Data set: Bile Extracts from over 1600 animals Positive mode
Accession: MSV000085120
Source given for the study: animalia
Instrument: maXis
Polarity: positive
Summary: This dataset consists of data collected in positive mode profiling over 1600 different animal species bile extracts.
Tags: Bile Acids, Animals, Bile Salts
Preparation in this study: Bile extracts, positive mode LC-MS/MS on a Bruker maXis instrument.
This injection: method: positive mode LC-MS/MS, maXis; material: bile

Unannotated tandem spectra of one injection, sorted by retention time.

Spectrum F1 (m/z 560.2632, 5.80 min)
[142.9417, 10%],
[215.1835, 8%],
[217.1959, 7%],
[231.2162, 7%],
[241.0573, 6%],
[375.0187, 6%],
[379.2956, 8%],
[393.2932, 6%],
[558.2430, 8%],
[560.2631, 100%]

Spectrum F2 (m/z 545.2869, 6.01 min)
[104.0932, 5%],
[142.9409, 100%],
[144.9430, 12%],
[160.9519, 10%],
[175.9989, 5%],
[184.0752, 5%],
[412.3084, 7%],
[543.2455, 6%],
[543.3065, 6%],
[545.2790, 10%]

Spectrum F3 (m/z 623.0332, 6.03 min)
[351.9563, 12%],
[393.9692, 23%],
[413.9719, 14%],
[415.9720, 15%],
[455.9878, 18%],
[475.9914, 22%],
[477.9920, 32%],
[540.0031, 100%],
[558.0182, 32%],
[623.0323, 78%]

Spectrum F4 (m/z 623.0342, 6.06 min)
[331.9555, 14%],
[393.9679, 23%],
[415.9722, 14%],
[455.9902, 24%],
[475.9915, 27%],
[477.9920, 42%],
[540.0059, 93%],
[541.0049, 15%],
[558.0149, 34%],
[623.0327, 100%]

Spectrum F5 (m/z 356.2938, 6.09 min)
[106.0866, 55%],
[115.0388, 43%],
[185.1405, 34%],
[294.3097, 42%],
[314.3481, 47%],
[340.3537, 100%],
[341.3668, 44%]

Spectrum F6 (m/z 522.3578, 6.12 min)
[104.1116, 9%],
[184.0752, 100%],
[185.0728, 7%],
[308.1922, 6%],
[423.3361, 16%],
[424.3442, 8%],
[425.3351, 94%],
[426.3378, 18%],
[427.3390, 7%],
[508.2052, 6%]

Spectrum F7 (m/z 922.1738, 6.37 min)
[301.1393, 100%],
[302.0804, 6%],
[302.1424, 20%],
[303.1452, 11%],
[560.2679, 5%],
[644.0092, 4%]

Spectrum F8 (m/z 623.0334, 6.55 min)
[393.9676, 33%],
[413.9762, 18%],
[415.9753, 18%],
[455.9858, 22%],
[475.9973, 32%],
[477.9881, 51%],
[540.0064, 100%],
[541.0087, 18%],
[558.0166, 39%],
[623.0318, 93%]

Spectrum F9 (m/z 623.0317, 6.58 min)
[331.9545, 12%],
[393.9723, 27%],
[413.9744, 19%],
[415.9711, 14%],
[455.9868, 18%],
[475.9924, 20%],
[477.9891, 41%],
[540.0079, 100%],
[558.0131, 35%],
[623.0308, 94%]

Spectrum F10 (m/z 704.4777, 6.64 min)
[165.0798, 5%],
[184.0726, 100%],
[185.0744, 6%],
[262.0730, 7%],
[560.2549, 7%],
[643.9586, 5%],
[644.0182, 19%],
[645.0299, 14%],
[657.6282, 6%]

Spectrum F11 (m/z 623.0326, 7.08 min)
[331.9535, 14%],
[351.9591, 13%],
[393.9710, 22%],
[415.9698, 16%],
[455.9889, 27%],
[475.9936, 25%],
[477.9886, 37%],
[540.0058, 100%],
[558.0156, 36%],
[623.0335, 92%]

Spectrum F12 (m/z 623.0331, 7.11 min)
[351.9576, 16%],
[393.9692, 22%],
[413.9795, 15%],
[415.9768, 18%],
[455.9871, 17%],
[475.9924, 28%],
[477.9911, 40%],
[540.0043, 90%],
[558.0185, 25%],
[623.0308, 100%]

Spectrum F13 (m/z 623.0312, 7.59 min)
[331.9496, 17%],
[393.9727, 23%],
[413.9739, 18%],
[415.9724, 26%],
[455.9863, 25%],
[475.9960, 32%],
[477.9901, 44%],
[540.0075, 100%],
[558.0132, 33%],
[623.0328, 100%]

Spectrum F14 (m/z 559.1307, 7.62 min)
[108.9927, 3%],
[201.1586, 2%],
[300.0594, 2%],
[559.1298, 100%]

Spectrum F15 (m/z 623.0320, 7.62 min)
[393.9661, 26%],
[413.9751, 11%],
[415.9683, 15%],
[455.9790, 18%],
[475.9955, 24%],
[477.9902, 40%],
[540.0068, 100%],
[541.0065, 13%],
[558.0145, 35%],
[623.0334, 85%]

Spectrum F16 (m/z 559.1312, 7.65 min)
[184.0706, 5%],
[226.9536, 5%],
[392.9697, 5%],
[559.1273, 100%]

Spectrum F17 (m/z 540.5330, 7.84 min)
[148.0037, 10%],
[200.9515, 39%],
[256.2654, 64%],
[257.2719, 9%],
[283.2641, 26%],
[284.2483, 11%],
[311.2506, 17%],
[311.2949, 44%],
[312.2946, 24%],
[540.5313, 100%]

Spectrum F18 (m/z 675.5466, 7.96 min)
[184.0731, 100%],
[185.0787, 15%],
[200.9500, 14%]

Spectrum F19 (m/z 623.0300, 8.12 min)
[289.9406, 17%],
[331.9520, 16%],
[393.9709, 16%],
[413.9760, 24%],
[455.9879, 24%],
[475.9928, 25%],
[477.9866, 48%],
[540.0049, 100%],
[558.0233, 34%],
[623.0282, 91%]

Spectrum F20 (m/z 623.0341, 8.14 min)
[331.9517, 16%],
[351.9539, 15%],
[393.9648, 24%],
[413.9782, 23%],
[455.9847, 18%],
[475.9965, 27%],
[477.9869, 45%],
[540.0035, 100%],
[558.0101, 33%],
[623.0258, 95%]

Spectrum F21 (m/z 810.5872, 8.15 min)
[146.9815, 19%],
[184.0733, 100%],
[185.0810, 11%],
[200.9523, 12%],
[208.0004, 7%],
[226.9529, 5%],
[627.5378, 7%],
[751.5464, 5%]

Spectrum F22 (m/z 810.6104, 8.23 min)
[146.9863, 13%],
[158.9650, 4%],
[184.0733, 100%],
[185.0753, 5%],
[200.9508, 16%],
[207.9962, 11%],
[226.9448, 6%],
[810.5999, 5%]

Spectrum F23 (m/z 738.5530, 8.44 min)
[158.9740, 2%],
[184.0732, 2%],
[200.9558, 3%],
[216.9280, 3%],
[226.9462, 4%],
[252.2552, 2%],
[329.2129, 2%],
[484.2506, 2%],
[484.3247, 3%],
[738.5480, 100%]

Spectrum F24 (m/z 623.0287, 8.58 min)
[331.9558, 16%],
[393.9620, 27%],
[413.9760, 14%],
[415.9723, 13%],
[455.9820, 23%],
[475.9910, 23%],
[477.9818, 40%],
[540.0034, 100%],
[558.0195, 31%],
[623.0273, 91%]

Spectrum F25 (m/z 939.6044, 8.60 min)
[161.0188, 5%],
[184.0837, 6%],
[200.9516, 7%],
[226.9498, 18%],
[270.9678, 8%],
[305.9383, 5%],
[306.9814, 6%],
[336.9287, 12%],
[484.7581, 6%],
[939.5991, 100%]

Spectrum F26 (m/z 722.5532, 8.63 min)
[158.9617, 7%],
[174.9496, 7%],
[184.0758, 100%],
[184.8866, 11%],
[185.0810, 9%],
[216.9186, 8%],
[226.9479, 22%],
[310.9305, 5%],
[352.9073, 6%],
[722.5565, 92%]

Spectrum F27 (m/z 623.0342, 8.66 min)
[289.9394, 14%],
[393.9713, 18%],
[413.9787, 19%],
[455.9801, 25%],
[475.9938, 36%],
[477.9866, 56%],
[540.0055, 100%],
[541.0142, 16%],
[558.0192, 33%],
[623.0362, 87%]

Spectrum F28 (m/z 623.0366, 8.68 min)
[216.9238, 15%],
[226.9465, 14%],
[351.9546, 14%],
[393.9698, 50%],
[455.9878, 18%],
[475.9823, 27%],
[477.9881, 45%],
[540.0054, 100%],
[558.0087, 25%],
[623.0393, 80%]

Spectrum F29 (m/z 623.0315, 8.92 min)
[200.9480, 14%],
[226.9512, 19%],
[331.9582, 18%],
[393.9667, 19%],
[415.9755, 17%],
[455.9893, 14%],
[477.9926, 36%],
[540.0052, 100%],
[558.0127, 44%],
[623.0356, 92%]

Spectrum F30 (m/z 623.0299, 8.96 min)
[216.9260, 24%],
[226.9514, 31%],
[393.9697, 20%],
[413.9833, 20%],
[475.9895, 40%],
[477.9821, 41%],
[540.0101, 100%],
[558.0068, 33%],
[558.0214, 33%],
[623.0287, 92%]

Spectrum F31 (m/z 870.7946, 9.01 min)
[158.9679, 16%],
[200.9563, 31%],
[216.9264, 22%],
[226.9510, 100%],
[260.9050, 9%],
[336.9207, 12%],
[362.9253, 18%],
[394.8907, 9%],
[430.9263, 9%],
[472.9163, 10%]

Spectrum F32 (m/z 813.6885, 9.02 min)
[146.9821, 8%],
[158.9632, 7%],
[184.0752, 100%],
[185.0830, 6%],
[200.9505, 30%],
[207.9996, 7%],
[216.9201, 10%],
[226.9509, 21%],
[270.9804, 10%],
[336.9274, 15%]

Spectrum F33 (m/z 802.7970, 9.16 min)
[158.9648, 15%],
[184.0708, 11%],
[190.9254, 7%],
[200.9559, 26%],
[216.9229, 11%],
[226.9512, 100%],
[270.9738, 8%],
[294.9384, 8%],
[336.9216, 9%],
[394.8967, 7%]

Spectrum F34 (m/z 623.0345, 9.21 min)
[216.9254, 17%],
[331.9571, 20%],
[393.9663, 24%],
[415.9730, 18%],
[475.9979, 31%],
[477.9911, 43%],
[540.0056, 100%],
[541.0078, 19%],
[558.0098, 30%],
[623.0295, 88%]

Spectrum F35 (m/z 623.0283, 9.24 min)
[226.9538, 33%],
[331.9515, 24%],
[393.9583, 40%],
[415.9714, 23%],
[455.9838, 27%],
[475.9955, 24%],
[477.9913, 45%],
[540.0040, 87%],
[558.0173, 44%],
[623.0314, 100%]

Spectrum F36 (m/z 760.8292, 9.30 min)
[158.9628, 10%],
[184.0729, 9%],
[200.9505, 19%],
[216.9255, 45%],
[226.9497, 100%],
[227.9573, 10%],
[294.9464, 8%],
[352.8844, 18%],
[354.8913, 9%],
[362.9305, 10%]

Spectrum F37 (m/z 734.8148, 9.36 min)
[134.9983, 7%],
[158.9653, 39%],
[200.9548, 38%],
[216.9281, 9%],
[226.9505, 100%],
[270.9781, 9%],
[294.9383, 11%],
[336.9181, 7%],
[392.8932, 6%],
[569.3887, 6%]

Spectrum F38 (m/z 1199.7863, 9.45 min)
[158.9613, 6%],
[216.8956, 6%],
[226.9421, 17%],
[362.9164, 7%],
[420.7665, 5%],
[420.8857, 12%],
[430.9127, 9%],
[488.8701, 5%],
[586.8986, 5%],
[1199.7793, 100%]

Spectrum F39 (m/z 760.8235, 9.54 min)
[158.9612, 18%],
[200.9469, 9%],
[216.9214, 33%],
[218.9153, 13%],
[226.9519, 100%],
[294.9042, 6%],
[294.9400, 6%],
[352.9039, 11%],
[354.8933, 6%],
[420.8817, 7%]

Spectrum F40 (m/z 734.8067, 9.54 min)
[135.0031, 15%],
[158.9429, 8%],
[158.9661, 24%],
[200.9446, 16%],
[216.9292, 18%],
[226.9493, 100%],
[227.9547, 10%],
[270.9805, 16%],
[462.8802, 9%],
[703.2816, 8%]

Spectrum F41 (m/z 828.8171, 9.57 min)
[158.9687, 15%],
[200.9494, 6%],
[216.9227, 39%],
[218.9193, 17%],
[226.9517, 100%],
[270.9792, 6%],
[352.8581, 9%],
[352.8954, 16%],
[362.9238, 8%],
[420.8751, 8%]

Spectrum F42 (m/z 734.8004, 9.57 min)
[135.0056, 11%],
[158.9667, 36%],
[200.9503, 18%],
[226.9494, 100%],
[270.9841, 10%],
[294.9009, 6%],
[294.9302, 8%],
[324.9072, 5%],
[326.8987, 6%],
[430.9171, 7%]

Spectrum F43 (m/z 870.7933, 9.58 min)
[135.0043, 7%],
[158.9613, 12%],
[200.9556, 22%],
[216.9193, 7%],
[226.9513, 100%],
[227.9483, 6%],
[294.9447, 6%],
[362.9205, 13%],
[430.9081, 8%],
[462.8870, 6%]

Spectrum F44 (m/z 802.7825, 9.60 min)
[158.9667, 11%],
[200.9505, 15%],
[216.9265, 9%],
[226.9520, 100%],
[260.9455, 6%],
[270.9684, 5%],
[294.9338, 9%],
[336.8983, 8%],
[362.9230, 15%],
[394.8869, 7%]

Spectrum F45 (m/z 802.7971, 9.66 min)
[158.9617, 39%],
[200.9538, 32%],
[216.9066, 8%],
[226.9490, 100%],
[270.9709, 9%],
[294.9309, 18%],
[326.8972, 10%],
[362.9247, 21%],
[394.8827, 6%],
[430.9023, 6%]

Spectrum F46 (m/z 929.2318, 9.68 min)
[200.9509, 6%],
[216.9258, 15%],
[218.9143, 7%],
[226.9521, 33%],
[352.8990, 10%],
[362.9301, 8%],
[420.8539, 6%],
[420.8907, 6%],
[430.9113, 8%],
[929.2318, 100%]

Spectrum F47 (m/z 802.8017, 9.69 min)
[158.9665, 18%],
[216.9196, 8%],
[226.9529, 100%],
[260.9438, 6%],
[270.9819, 8%],
[352.9047, 5%],
[362.9291, 13%],
[394.8997, 6%],
[404.9131, 5%],
[430.8951, 8%]

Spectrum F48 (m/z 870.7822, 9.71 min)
[158.9652, 36%],
[200.9510, 31%],
[216.9230, 11%],
[226.9507, 100%],
[270.9713, 10%],
[294.9346, 15%],
[336.9174, 10%],
[362.9022, 17%],
[362.9283, 28%],
[430.9124, 14%]

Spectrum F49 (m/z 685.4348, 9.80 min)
[685.4343, 100%]

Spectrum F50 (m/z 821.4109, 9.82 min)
[135.0050, 5%],
[158.9634, 8%],
[216.9188, 12%],
[226.9530, 23%],
[362.9337, 5%],
[420.8757, 5%],
[685.4342, 100%],
[686.3026, 5%],
[686.4312, 38%],
[687.4428, 13%]

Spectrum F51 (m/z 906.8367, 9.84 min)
[158.9646, 11%],
[200.9556, 7%],
[226.9515, 100%],
[227.9444, 6%],
[294.9404, 10%],
[362.9195, 37%],
[363.9196, 5%],
[430.9137, 27%],
[498.8896, 9%],
[685.4271, 7%]

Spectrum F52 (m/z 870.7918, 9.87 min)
[158.9622, 12%],
[200.9558, 16%],
[216.9282, 8%],
[226.9522, 100%],
[270.9765, 10%],
[294.9254, 8%],
[336.9243, 12%],
[362.9268, 21%],
[430.9102, 7%],
[498.9031, 7%]

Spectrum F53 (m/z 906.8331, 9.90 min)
[158.9657, 12%],
[200.9536, 11%],
[216.9118, 9%],
[226.9060, 8%],
[226.9508, 100%],
[294.9442, 12%],
[352.8954, 7%],
[362.9243, 34%],
[430.9149, 22%],
[498.9034, 11%]

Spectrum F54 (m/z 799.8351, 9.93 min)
[132.9902, 8%],
[158.9674, 20%],
[184.0802, 7%],
[200.9542, 23%],
[226.8868, 8%],
[226.9491, 100%],
[227.9580, 10%],
[336.9240, 10%],
[342.8611, 7%],
[362.9065, 14%]

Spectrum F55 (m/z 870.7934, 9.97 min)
[158.9664, 19%],
[200.9590, 24%],
[218.9214, 6%],
[226.9517, 100%],
[294.9426, 13%],
[336.9254, 6%],
[340.0367, 6%],
[362.9236, 21%],
[422.8785, 8%],
[430.9257, 12%]

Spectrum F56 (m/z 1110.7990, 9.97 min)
[158.9651, 17%],
[226.9499, 100%],
[294.9291, 10%],
[362.9254, 51%],
[363.9422, 10%],
[420.8900, 18%],
[430.9201, 68%],
[498.9027, 21%],
[566.8794, 20%],
[770.8433, 10%]

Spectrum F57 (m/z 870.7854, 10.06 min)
[158.9609, 13%],
[200.9517, 9%],
[216.9191, 12%],
[226.9503, 100%],
[270.9794, 16%],
[324.9017, 14%],
[326.8980, 13%],
[336.9249, 18%],
[362.9232, 26%],
[430.9127, 17%]

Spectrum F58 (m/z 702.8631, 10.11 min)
[158.9640, 21%],
[226.9512, 100%],
[227.9560, 6%],
[294.9390, 11%],
[362.9244, 8%]

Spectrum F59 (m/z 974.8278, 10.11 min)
[158.9630, 9%],
[218.9261, 7%],
[226.8897, 8%],
[226.9512, 100%],
[243.9456, 7%],
[294.9413, 10%],
[362.9186, 39%],
[430.8456, 10%],
[430.9071, 47%],
[498.9032, 15%]

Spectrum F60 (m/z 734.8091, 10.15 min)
[158.9637, 34%],
[200.9540, 13%],
[216.9276, 4%],
[226.9061, 8%],
[226.9525, 100%],
[227.9482, 6%],
[260.9456, 5%],
[294.9389, 4%],
[362.9285, 9%],
[691.4949, 5%]
